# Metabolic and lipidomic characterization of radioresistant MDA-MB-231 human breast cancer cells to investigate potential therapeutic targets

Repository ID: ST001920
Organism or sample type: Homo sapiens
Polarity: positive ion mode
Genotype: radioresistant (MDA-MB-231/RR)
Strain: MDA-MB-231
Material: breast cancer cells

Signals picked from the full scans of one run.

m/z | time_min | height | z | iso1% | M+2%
792.5 | 0.91 | 2.2e4 | - | - | -
828.5 | 0.91 | 2.2e4 | - | - | -
535.4 | 0.91 | 1.8e4 | - | - | -
600.5 | 0.91 | 1.7e4 | - | - | -
1014.1 | 0.91 | 3.4e4 | - | - | -
504.6 | 0.91 | 2.8e4 | - | - | -
983.3 | 0.91 | 2.7e4 | - | - | -
591.2 | 0.91 | 2.7e4 | - | - | -
823.3 | 0.91 | 2.6e4 | - | - | -
622.9 | 0.91 | 2.5e4 | - | - | -
631.0 | 0.91 | 2.4e4 | - | - | -
585.8 | 0.91 | 2.3e4 | - | - | -
812.6 | 0.91 | 2.2e4 | - | - | -
834.5 | 0.91 | 2.0e4 | - | - | -
721.7 | 0.91 | 2.0e4 | - | - | -
606.4 | 0.91 | 1.9e4 | - | - | -
692.3 | 0.91 | 1.7e4 | - | - | -
790.5 | 0.91 | 3.2e4 | - | - | -
985.9 | 0.91 | 3.0e4 | - | - | -
641.2 | 0.91 | 2.7e4 | - | - | -
485.1 | 0.91 | 2.6e4 | - | - | -
615.0 | 0.91 | 2.5e4 | - | - | -
677.1 | 0.91 | 2.5e4 | - | - | -
1070.5 | 0.91 | 2.4e4 | - | - | -
616.8 | 0.91 | 2.4e4 | - | - | -
792.9 | 0.91 | 2.3e4 | - | - | -
756.6 | 0.91 | 2.2e4 | - | - | -
687.3 | 0.91 | 2.1e4 | - | - | -
663.2 | 0.91 | 2.1e4 | - | - | -
1169.1 | 0.91 | 2.0e4 | - | - | -
575.5 | 0.91 | 2.0e4 | - | - | -
484.7 | 0.91 | 2.0e4 | - | - | -
632.2 | 0.91 | 1.8e4 | - | - | -
843.9 | 0.91 | 1.8e4 | - | - | -
840.9 | 0.91 | 1.7e4 | - | - | -
592.3 | 0.92 | 3.0e4 | - | - | -
840.3 | 0.92 | 2.6e4 | - | - | -
533.2 | 0.92 | 2.4e4 | - | - | -
822.2 | 0.92 | 2.2e4 | - | - | -
780.4 | 0.92 | 2.2e4 | - | - | -
616.1 | 0.92 | 2.1e4 | - | - | -
583.1 | 0.92 | 2.0e4 | - | - | -
537.3 | 0.92 | 1.7e4 | - | - | -
731.4 | 0.92 | 1.6e4 | - | - | -
585.4 | 0.92 | 3.3e4 | - | - | -
537.1 | 0.92 | 2.4e4 | - | - | -
580.7 | 0.92 | 2.2e4 | - | - | -
731.1 | 0.92 | 1.8e4 | - | - | -
644.8 | 0.92 | 1.7e4 | - | - | -
590.2 | 0.92 | 1.7e4 | - | - | -
706.4 | 0.92 | 2.7e4 | - | - | -
830.7 | 0.92 | 2.1e4 | - | - | -
828.1 | 0.92 | 2.0e4 | - | - | -
791.9 | 0.92 | 1.6e4 | - | - | -
774.6 | 0.92 | 3.0e4 | - | - | -
754.5 | 0.92 | 2.4e4 | - | - | -
535.3 | 0.92 | 2.0e4 | - | - | -
657.3 | 0.92 | 1.9e4 | 1 | 65 | -
750.5 | 0.92 | 1.9e4 | - | - | -
550.9 | 0.92 | 1.6e4 | - | - | -
718.4 | 0.92 | 2.8e4 | - | - | -
586.4 | 0.92 | 2.3e4 | - | - | -
521.2 | 0.92 | 2.1e4 | - | - | -
772.2 | 0.92 | 1.9e4 | - | - | -
895.9 | 0.93 | 3.1e4 | - | - | -
730.6 | 0.93 | 2.5e4 | 1 | 66 | -
718.1 | 0.93 | 2.3e4 | - | - | -
505.6 | 0.93 | 2.2e4 | - | - | -
796.8 | 0.93 | 2.0e4 | - | - | -
769.4 | 0.93 | 1.7e4 | - | - | -
685.2 | 0.93 | 1.7e4 | - | - | -
595.9 | 0.93 | 2.7e4 | - | - | -
614.0 | 0.93 | 2.5e4 | - | - | -
735.6 | 0.93 | 2.0e4 | - | - | -
752.5 | 0.93 | 2.0e4 | - | - | -
730.8 | 0.93 | 1.7e4 | - | - | -
522.7 | 0.93 | 2.4e4 | - | - | -
599.8 | 0.93 | 2.0e4 | - | - | -
778.4 | 0.93 | 2.0e4 | - | - | -
1072.0 | 0.93 | 1.9e4 | - | - | -
779.2 | 0.93 | 1.7e4 | - | - | -
1026.3 | 0.93 | 1.7e4 | - | - | -
582.7 | 0.93 | 1.7e4 | - | - | -
550.4 | 0.93 | 1.6e4 | - | - | -
895.7 | 0.93 | 3.5e4 | 1 | 64 | -
815.2 | 0.93 | 3.1e4 | - | - | -
1034.7 | 0.93 | 2.6e4 | - | - | -
480.6 | 0.93 | 2.5e4 | - | - | -
704.6 | 0.93 | 2.4e4 | - | - | -
1039.3 | 0.93 | 2.3e4 | - | - | -
480.8 | 0.93 | 2.2e4 | - | - | -
642.8 | 0.93 | 2.2e4 | - | - | -
766.3 | 0.93 | 2.1e4 | - | - | -
814.2 | 0.93 | 2.1e4 | - | - | -
600.7 | 0.93 | 1.8e4 | - | - | -
843.1 | 0.93 | 1.8e4 | - | - | -
850.3 | 0.93 | 1.7e4 | - | - | -
1053.8 | 0.93 | 1.6e4 | - | - | -
670.5 | 0.94 | 3.2e4 | - | - | -
810.5 | 0.94 | 3.1e4 | - | - | -
